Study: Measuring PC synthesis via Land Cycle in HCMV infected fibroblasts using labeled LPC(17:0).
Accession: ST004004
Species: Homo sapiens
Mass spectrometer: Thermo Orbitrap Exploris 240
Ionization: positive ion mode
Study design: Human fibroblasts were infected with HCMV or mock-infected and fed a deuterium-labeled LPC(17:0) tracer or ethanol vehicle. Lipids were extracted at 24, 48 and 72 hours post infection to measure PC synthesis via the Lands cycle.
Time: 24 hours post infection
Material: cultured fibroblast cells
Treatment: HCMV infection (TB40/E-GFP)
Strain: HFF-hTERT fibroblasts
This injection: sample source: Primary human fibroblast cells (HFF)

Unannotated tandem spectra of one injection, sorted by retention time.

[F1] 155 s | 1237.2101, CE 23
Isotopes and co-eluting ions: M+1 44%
Big peaks (25-100%): 661.086 / 600.121 / 599.116 | Mid-size peaks (5-25%): 601.125 | Small peaks (0-5%): 1228.395 / 931.405 / 896.904 / 676.749 / 662.089 / 607.651 / 475.185 / 421.837 / 276.196 / 273.301 / 214.818 / 136.056

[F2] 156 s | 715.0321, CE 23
Big peaks (25-100%): 599.115 / 490.094 / 412.783 / 309.858 / 293.219 / 202.089 / 186.773 / 169.193

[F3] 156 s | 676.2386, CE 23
Big peaks (25-100%): 175.134 / 117.091 | Mid-size peaks (5-25%): 220.978 / 187.845 / 118.095 / 85.043 / 79.061

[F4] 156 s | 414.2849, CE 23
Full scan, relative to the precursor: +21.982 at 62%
Big peaks (25-100%): 383.944 / 161.980 / 101.021 / 95.103 / 62.056 / 53.921

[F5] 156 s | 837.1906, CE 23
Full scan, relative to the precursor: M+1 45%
Big peaks (25-100%): 837.190 | Mid-size peaks (5-25%): 599.113 | Small peaks (0-5%): 631.346 / 500.135 / 378.188 / 272.265 / 260.832 / 215.052 / 180.867

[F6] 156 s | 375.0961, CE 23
Big peaks (25-100%): 291.002 / 276.986 | Mid-size peaks (5-25%): 353.354 / 332.959 / 309.013 / 202.089 | Small peaks (0-5%): 95.009 / 94.109 / 75.101

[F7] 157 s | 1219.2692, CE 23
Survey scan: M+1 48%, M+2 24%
Big peaks (25-100%): 643.141 / 599.115 | Mid-size peaks (5-25%): 600.118 | Small peaks (0-5%): 955.727 / 689.113 / 644.148 / 601.122 / 446.254 / 326.728 / 198.224 / 156.077

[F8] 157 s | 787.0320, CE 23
Big peaks (25-100%): 770.179 / 769.176 / 599.115 / 193.050 | Mid-size peaks (5-25%): 210.906 | Small peaks (0-5%): 386.096 / 385.092 / 194.053

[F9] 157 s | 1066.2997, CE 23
Big peaks (25-100%): 1049.271 / 599.115 | Mid-size peaks (5-25%): 1005.246 / 600.120 / 429.118 / 193.049 | Small peaks (0-5%): 1050.271 / 884.733 / 817.355 / 601.125 / 570.392 / 391.940 / 385.091 / 380.763 / 378.763 / 326.776 / 116.929 / 113.138

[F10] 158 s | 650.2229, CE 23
Big peaks (25-100%): 415.977 / 246.156 / 202.089 / 184.073 / 152.813 / 87.066 / 75.908

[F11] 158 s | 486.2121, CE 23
Big peaks (25-100%): 421.325 / 402.057 / 396.369 / 293.985

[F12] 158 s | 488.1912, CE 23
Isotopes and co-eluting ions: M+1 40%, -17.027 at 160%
Big peaks (25-100%): 325.948 / 289.734 / 202.066 / 100.042

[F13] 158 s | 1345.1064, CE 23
Big peaks (25-100%): 600.119 / 599.116 | Mid-size peaks (5-25%): 768.972 / 601.120 / 192.845 | Small peaks (0-5%): 711.017

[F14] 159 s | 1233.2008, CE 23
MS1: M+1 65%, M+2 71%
Big peaks (25-100%): 599.116 | Mid-size peaks (5-25%): 657.076 / 621.161 / 600.119 / 429.117 / 237.076 | Small peaks (0-5%): 1198.295 / 1006.250 / 814.210 / 639.673 / 601.122 / 416.505 / 385.092 / 202.089

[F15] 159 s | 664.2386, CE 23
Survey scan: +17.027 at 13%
Big peaks (25-100%): 577.134 / 342.887 / 294.005 / 244.294 / 205.993 / 179.842 / 158.089 / 105.928 / 97.925

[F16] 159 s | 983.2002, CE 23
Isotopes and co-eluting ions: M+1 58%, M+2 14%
Big peaks (25-100%): 599.115 / 407.073 | Mid-size peaks (5-25%): 600.121 | Small peaks (0-5%): 945.473 / 930.229 / 332.115 / 317.029 / 201.069 / 176.839 / 146.020 / 109.952

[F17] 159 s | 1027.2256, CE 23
Big peaks (25-100%): 1027.225 / 599.116 | Mid-size peaks (5-25%): 820.916 / 601.122 / 600.119 / 451.101 / 202.089 | Small peaks (0-5%): 957.205 / 818.914 / 700.115 / 599.177 / 566.769 / 322.052 / 262.308 / 178.185 / 133.922

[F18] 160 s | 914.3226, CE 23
Big peaks (25-100%): 599.115 / 102.128 | Mid-size peaks (5-25%): 789.267 / 600.119 / 590.276 / 579.807 / 338.851 / 338.045 / 279.983 / 278.893 / 202.089 / 162.059 / 153.882 / 123.949 / 103.131

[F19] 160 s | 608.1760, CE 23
Big peaks (25-100%): 600.751 / 343.302 / 322.290 / 220.941 / 208.785 / 177.098 / 145.967 / 129.133 / 126.128

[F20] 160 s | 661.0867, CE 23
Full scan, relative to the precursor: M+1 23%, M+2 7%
Big peaks (25-100%): 661.086 | Small peaks (0-5%): 633.090 / 82.945

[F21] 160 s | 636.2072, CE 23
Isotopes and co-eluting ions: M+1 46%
Big peaks (25-100%): 619.182 / 340.151 / 292.739 / 184.074 / 166.055 / 120.955

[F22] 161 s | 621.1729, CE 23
Big peaks (25-100%): 577.134 / 193.050 | Mid-size peaks (5-25%): 237.076 / 149.023

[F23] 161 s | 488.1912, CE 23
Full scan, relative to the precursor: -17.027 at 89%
Big peaks (25-100%): 421.018 / 277.880 / 87.942 / 60.936

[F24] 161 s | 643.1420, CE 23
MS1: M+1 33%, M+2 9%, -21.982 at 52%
Big peaks (25-100%): 643.141

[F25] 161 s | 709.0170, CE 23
Big peaks (25-100%): 709.017 / 599.115 | Mid-size peaks (5-25%): 651.057 | Small peaks (0-5%): 619.823 / 600.120 / 202.089

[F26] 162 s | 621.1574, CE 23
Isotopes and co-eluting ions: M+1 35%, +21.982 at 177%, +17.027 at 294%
Big peaks (25-100%): 621.160 | Mid-size peaks (5-25%): 577.134 / 193.050 | Small peaks (0-5%): 237.076 / 149.023

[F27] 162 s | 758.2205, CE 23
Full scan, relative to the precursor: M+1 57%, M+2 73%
Big peaks (25-100%): 504.108 / 503.108 / 430.089 / 429.087 / 359.029 / 356.070 / 300.063 / 299.062 / 281.051 | Mid-size peaks (5-25%): 626.203 / 606.460 / 599.117 / 427.751 / 416.038 / 415.037 / 413.012 / 384.130 / 360.029 / 355.070 / 342.020 / 304.294 / 296.103 / 282.053 / 277.106 / 242.948 / 239.095 / 225.044 / 221.085 / 221.070 / 167.056 / 149.045 / 89.071 / 88.985

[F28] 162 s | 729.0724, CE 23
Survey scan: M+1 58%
Big peaks (25-100%): 599.116 | Small peaks (0-5%): 600.119

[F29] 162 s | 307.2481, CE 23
Big peaks (25-100%): 259.324 / 180.922 / 72.904

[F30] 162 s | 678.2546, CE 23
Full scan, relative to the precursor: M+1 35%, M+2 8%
Big peaks (25-100%): 593.960 / 384.192 / 358.684 / 348.167 / 342.256 / 249.124 / 184.072 / 164.105 / 102.128

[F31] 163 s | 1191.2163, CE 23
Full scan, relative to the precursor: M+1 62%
Big peaks (25-100%): 600.120 / 599.116 | Mid-size peaks (5-25%): 601.125 | Small peaks (0-5%): 809.890 / 753.220 / 434.029 / 411.368 / 384.361 / 372.768 / 314.116

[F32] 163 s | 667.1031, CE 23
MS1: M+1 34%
Big peaks (25-100%): 599.116 | Mid-size peaks (5-25%): 204.202 / 90.977 | Small peaks (0-5%): 519.427 / 507.927 / 466.260 / 437.693 / 214.230 / 142.149 / 99.916 / 98.954 / 98.014 / 85.881 / 73.019

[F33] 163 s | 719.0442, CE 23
Big peaks (25-100%): 599.116 | Small peaks (0-5%): 719.044 / 661.087 / 600.119 / 142.939

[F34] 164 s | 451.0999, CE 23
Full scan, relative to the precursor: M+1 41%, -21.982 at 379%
Big peaks (25-100%): 451.099 | Small peaks (0-5%): 424.087 / 280.942 / 233.789 / 200.207 / 185.893 / 134.895 / 91.110 / 75.898 / 65.888

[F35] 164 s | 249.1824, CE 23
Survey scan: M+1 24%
Big peaks (25-100%): 249.183 | Small peaks (0-5%): 191.804 / 162.182 / 116.109 / 100.053

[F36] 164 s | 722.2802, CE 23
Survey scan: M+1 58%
Big peaks (25-100%): 600.120 | Mid-size peaks (5-25%): 697.799 / 602.131 / 601.118 / 599.117 / 421.320 / 178.793 / 152.030

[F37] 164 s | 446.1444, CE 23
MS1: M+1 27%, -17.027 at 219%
Big peaks (25-100%): 411.662 / 324.110 / 296.095 / 240.010 / 229.987 / 225.797 / 148.981 / 101.972 / 75.999 / 72.067

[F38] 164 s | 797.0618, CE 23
Big peaks (25-100%): 599.116 / 220.934 | Mid-size peaks (5-25%): 767.773 / 600.120 / 517.494 / 439.105 / 396.209 / 204.968 / 142.992 / 114.972 / 108.094 / 106.114 / 90.977

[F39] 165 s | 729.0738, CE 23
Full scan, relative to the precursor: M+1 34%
Big peaks (25-100%): 600.119 | Mid-size peaks (5-25%): 599.115 / 516.074 / 484.716 / 476.657 / 337.173 / 208.775 / 151.843 / 131.955 | Small peaks (0-5%): 212.040 / 173.015

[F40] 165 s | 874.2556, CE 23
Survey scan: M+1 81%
Big peaks (25-100%): 857.228 | Mid-size peaks (5-25%): 858.233 / 813.205 / 769.178 / 599.112 / 193.050 | Small peaks (0-5%): 600.121 / 385.092 / 281.102 / 237.076
